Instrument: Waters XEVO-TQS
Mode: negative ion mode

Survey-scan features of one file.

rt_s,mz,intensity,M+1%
222,314.066,2.0e6,-
222,241.134,1.3e6,-
222,218.722,1.1e6,-
224,407.290,5.9e6,-
224,406.906,5.6e6,-
224,407.162,4.7e6,-
224,406.970,4.0e6,-
224,406.714,2.0e6,-
224,311.440,1.4e6,-
224,168.838,1.2e6,-
226,60.994,4.0e6,-
226,60.930,3.9e6,-
226,406.778,2.8e6,-
226,313.553,1.8e6,-
226,254.965,1.6e6,-
226,283.331,1.4e6,-
226,339.101,1.4e6,-
226,236.716,1.3e6,-
226,218.914,1.2e6,-
228,204.058,2.2e6,-
228,154.814,2.1e6,-
228,254.837,2.0e6,-
228,292.936,1.4e6,-
228,213.151,1.0e6,-
230,172.745,3.8e6,-
230,173.001,3.7e6,-
230,172.424,3.0e6,-
230,194.965,1.7e6,-
230,297.290,1.6e6,-
230,190.867,1.5e6,-
230,154.686,1.4e6,-
232,61.122,3.5e6,-
232,218.786,1.6e6,-
235,146.681,2.5e6,-
235,310.928,2.0e6,-
235,314.002,2.0e6,-
235,207.964,1.2e6,-
237,116.711,2.8e6,-
237,147.130,2.4e6,-
237,232.745,1.9e6,-
237,313.681,1.8e6,-
237,132.721,1.7e6,-
237,255.221,1.6e6,-
237,62.339,1.6e6,-
237,296.393,1.5e6,-
239,282.883,2.1e6,-
239,313.745,1.5e6,-
239,154.750,1.3e6,-
239,339.485,1.1e6,-
239,338.781,1.1e6,-
241,172.488,3.3e6,-
241,146.489,2.2e6,-
241,203.354,2.1e6,-
241,313.425,1.8e6,-
241,135.154,1.5e6,-
241,204.122,1.4e6,-
241,208.092,1.3e6,-
241,282.947,1.1e6,-
241,219.362,1.1e6,-
241,254.901,1.0e6,-
243,94.745,4.5e6,-
243,325.463,2.7e6,-
243,310.608,2.4e6,-
243,95.321,1.9e6,-
243,117.031,1.5e6,-
243,240.814,1.5e6,-
243,134.834,1.4e6,-
245,154.942,2.2e6,-
247,134.706,2.0e6,-
247,205.339,1.7e6,-
249,94.553,3.2e6,-
249,236.651,1.7e6,-
249,235.051,1.5e6,-
251,195.029,1.8e6,-
251,219.042,1.4e6,-
251,311.312,1.4e6,-
251,219.234,1.4e6,-
251,218.594,9.8e5,-
253,324.823,2.4e6,-
253,146.553,1.9e6,-
253,154.558,1.8e6,-
255,60.802,4.8e6,-
255,146.809,2.3e6,-
255,147.194,2.2e6,-
255,195.093,1.8e6,-
255,313.809,1.7e6,-
255,292.744,1.3e6,-
255,218.658,1.0e6,-
257,296.649,1.8e7,-
257,296.585,1.7e7,-
257,296.777,1.6e7,-
257,296.906,1.5e7,-
257,296.713,1.5e7,-
257,296.841,1.4e7,-
257,296.521,1.3e7,-
257,296.265,1.1e7,-
257,296.970,1.0e7,-
257,296.393,9.6e6,-
257,296.329,9.1e6,-
257,594.238,8.2e6,-
257,297.034,7.9e6,-
257,297.290,7.7e6,-
257,297.162,7.6e6,-
257,296.137,7.2e6,-
257,297.098,6.2e6,-
257,296.073,5.4e6,-
257,297.354,5.1e6,-
257,297.418,4.5e6,-
257,297.226,4.4e6,-
257,297.482,3.8e6,-
257,61.186,3.8e6,-
257,297.546,3.2e6,-
257,594.494,2.8e6,-
257,297.610,2.6e6,-
257,297.674,2.3e6,-
257,61.315,2.1e6,-
257,313.874,1.3e6,-
257,236.523,1.3e6,-
259,173.257,2.7e6,-
261,194.773,1.9e6,-
261,116.775,1.8e6,-
261,146.617,1.8e6,-
261,325.591,1.7e6,-
261,335.003,1.3e6,-
261,116.647,1.1e6,-
263,194.453,1.6e6,-
263,155.198,1.4e6,-
263,232.617,1.2e6,-
265,136.691,1.8e6,-
265,234.923,1.1e6,-
267,294.857,9.2e5,-
269,283.459,2.1e6,-
269,155.134,1.8e6,-
269,195.157,1.7e6,-
269,233.386,1.4e6,-
269,97.050,1.0e6,-
269,304.717,9.6e5,-
271,95.001,5.2e6,-
271,94.809,3.4e6,-
271,173.321,3.0e6,-
271,135.346,2.4e6,-
271,234.987,1.9e6,-
271,234.346,1.9e6,-
271,147.258,1.0e6,-
273,233.194,1.9e6,-
273,310.864,1.4e6,-
273,136.947,1.1e6,-
275,234.795,2.7e6,-
275,223.781,1.8e6,-
275,233.002,1.7e6,-
275,194.709,1.5e6,-
275,339.165,1.3e6,-
275,123.819,1.3e6,-
277,95.129,4.9e6,-
277,224.677,1.8e6,-
277,207.644,1.4e6,-
277,123.627,1.4e6,-
279,516.516,2.9e7,-
279,516.772,2.2e7,-
279,516.644,2.2e7,-
279,516.708,1.8e7,-
279,516.836,1.5e7,-
279,516.900,1.3e7,-
279,517.348,1.2e7,-
279,517.220,7.5e6,-
279,517.284,5.5e6,-
279,599.360,3.9e6,-
279,598.976,3.5e6,-
279,599.232,3.1e6,-
279,582.074,2.5e6,-
279,582.394,2.3e6,-
281,194.901,2.5e6,-
281,134.322,2.2e6,-
281,60.482,2.0e6,-
281,221.732,1.7e6,-
283,311.312,3.3e6,-
283,310.928,2.6e6,-
283,207.964,2.3e6,-
283,218.978,1.9e6,-
283,310.800,1.8e6,-
283,223.333,1.7e6,-
283,207.772,1.6e6,-
285,513.251,1.5e7,-
285,513.315,1.5e7,-
285,513.507,1.2e7,-
285,226.662,2.2e6,-
285,235.115,1.8e6,-
285,233.066,1.7e6,-
285,294.857,1.5e6,-
288,293.064,1.7e7,-
288,292.872,1.6e7,-
288,292.936,1.6e7,-
288,293.448,1.4e7,-
288,293.000,1.3e7,-
288,513.379,1.3e7,-
288,293.512,9.2e6,-
288,292.680,8.7e6,-
288,236.011,7.3e6,-
288,235.947,6.3e6,-
288,236.267,6.3e6,-
288,292.615,5.6e6,-
288,236.075,5.2e6,-
288,236.139,5.2e6,-
288,294.216,4.8e6,-
288,221.411,4.0e6,-
288,221.347,3.9e6,-
288,294.344,3.7e6,-
288,294.408,3.7e6,-
288,294.536,3.6e6,-
288,501.214,3.0e6,-
288,294.664,2.4e6,-
288,501.278,2.3e6,-
288,208.092,2.1e6,-
288,236.651,2.0e6,-
288,221.540,2.0e6,-
288,295.369,1.9e6,-
288,294.985,1.9e6,-
288,295.305,1.9e6,-
288,234.538,1.9e6,-
288,230.760,1.8e6,-
288,338.845,1.6e6,-
288,235.051,1.5e6,-
288,295.497,1.1e6,-
290,498.333,8.3e6,-
290,234.282,2.2e6,-
290,234.731,2.1e6,-
290,313.874,1.8e6,-
290,762.098,1.6e6,-
290,234.474,1.5e6,-
290,255.477,1.3e6,-
290,236.972,1.1e6,-
292,512.802,2.8e7,-
292,512.738,2.2e7,-
292,513.059,1.7e7,-
292,511.650,1.7e7,-
292,512.995,1.7e7,-
292,513.443,1.4e7,-
292,511.586,7.3e6,-
292,94.681,4.3e6,-
292,232.809,2.6e6,-
292,234.666,2.5e6,-
292,232.874,2.3e6,-
292,233.002,1.8e6,-
292,136.755,1.8e6,-
292,234.602,1.7e6,-
292,206.940,1.5e6,-
292,334.875,1.3e6,-
294,205.403,3.8e6,-
294,324.759,3.8e6,-
294,295.625,2.3e6,-
294,232.617,2.1e6,-
294,296.585,1.9e6,-
294,212.447,1.6e6,-
294,297.290,1.5e6,-
296,203.994,3.9e6,-
296,173.193,2.8e6,-
296,311.184,2.1e6,-
296,283.331,1.7e6,-
298,94.617,3.8e6,-
298,295.049,1.9e6,-
298,172.424,1.9e6,-
298,225.382,1.9e6,-
298,232.553,1.7e6,-
298,294.600,1.5e6,-
300,135.282,3.0e6,-
300,203.418,2.9e6,-
300,207.836,2.5e6,-
300,213.087,2.2e6,-
300,214.752,2.1e6,-
300,296.777,1.7e6,-
302,498.269,1.4e7,-
302,498.333,1.4e7,-
302,497.885,1.3e7,-
302,498.397,1.3e7,-
302,498.077,1.3e7,-
302,499.422,6.0e6,-
302,123.947,2.1e6,-
302,133.233,1.6e6,-
304,498.589,1.5e7,-
304,497.949,1.3e7,-
304,498.461,1.3e7,-
304,498.013,1.2e7,-
304,497.821,1.1e7,-
304,498.909,8.0e6,-
304,499.358,5.1e6,-
304,496.028,4.7e6,-
304,499.614,4.4e6,-
304,203.802,3.6e6,-
304,495.836,3.5e6,-
304,203.546,3.3e6,-
304,224.933,3.1e6,-
304,496.605,3.0e6,-
304,207.644,2.6e6,-
304,312.849,2.4e6,-
304,834.118,1.6e6,-
306,513.571,2.9e7,-
306,516.772,2.7e7,-
306,516.900,1.8e7,-
306,517.092,1.6e7,-
306,517.348,1.3e7,-
306,517.412,1.1e7,-
306,223.973,3.8e6,-
306,124.011,3.1e6,-
306,203.674,3.1e6,-
306,203.354,2.7e6,-
306,225.446,2.3e6,-
306,208.028,2.2e6,-
306,312.977,2.1e6,-
308,204.122,2.6e6,-
308,60.610,2.5e6,-
308,225.510,2.4e6,-
308,313.553,2.1e6,-
308,137.204,1.9e6,-
308,207.708,1.7e6,-
308,189.906,1.5e6,-
310,498.717,7.3e6,-
310,496.412,3.8e6,-
310,203.738,3.7e6,-
310,335.131,2.5e6,-
310,226.150,2.2e6,-
310,224.741,2.2e6,-
310,124.139,2.0e6,-
310,297.482,2.0e6,-
310,296.585,1.9e6,-
310,255.221,1.7e6,-
312,762.866,3.3e6,-
312,313.233,3.3e6,-
312,221.988,3.0e6,-
312,207.580,2.8e6,-
312,738.475,2.4e6,-
312,325.335,2.3e6,-
312,312.913,1.9e6,-
314,496.156,6.1e6,-
314,496.220,5.0e6,-
314,205.787,4.6e6,-
314,496.092,4.3e6,-
314,95.065,3.8e6,-
314,802.749,2.7e6,-
314,207.324,2.6e6,-
314,802.429,2.5e6,-
314,496.669,2.5e6,-
314,224.229,2.4e6,-
314,137.139,2.3e6,-
314,310.736,2.3e6,-
314,739.115,1.4e6,-
316,762.162,5.1e6,-
316,205.595,4.8e6,-
316,205.851,4.6e6,-
316,762.034,4.4e6,-
316,802.493,3.6e6,-
316,763.314,3.4e6,-
316,276.992,2.7e6,-
316,802.173,2.7e6,-
316,762.994,2.6e6,-
316,738.091,2.5e6,-
316,803.453,2.1e6,-
316,315.602,1.4e6,-
318,761.906,4.2e6,-
318,762.674,4.1e6,-
318,802.365,3.5e6,-
318,802.557,3.4e6,-
318,802.301,3.0e6,-
318,802.685,2.6e6,-
318,802.045,2.5e6,-
318,802.237,2.4e6,-
318,764.210,2.3e6,-
318,276.864,2.3e6,-
318,763.506,2.2e6,-
318,123.627,2.2e6,-
318,802.877,2.1e6,-
318,225.830,2.0e6,-
318,173.065,2.0e6,-
318,324.630,1.9e6,-
318,123.563,1.8e6,-
318,294.472,1.8e6,-
318,764.914,1.7e6,-
320,94.873,5.2e6,-
320,762.738,5.1e6,-
320,762.354,4.7e6,-
320,738.347,4.0e6,-
320,205.979,3.9e6,-
320,761.970,3.8e6,-
320,762.802,3.2e6,-
320,214.816,3.1e6,-
320,123.691,2.6e6,-
320,764.530,2.6e6,-
320,276.736,2.4e6,-
320,834.502,2.4e6,-
320,214.688,2.4e6,-
320,764.466,2.2e6,-
320,834.182,2.0e6,-
320,214.944,2.0e6,-
320,738.219,2.0e6,-
322,497.693,6.9e6,-
322,762.290,6.1e6,-
322,762.226,5.1e6,-
322,763.186,4.1e6,-
322,763.442,4.1e6,-
322,223.461,3.5e6,-
322,763.378,3.4e6,-
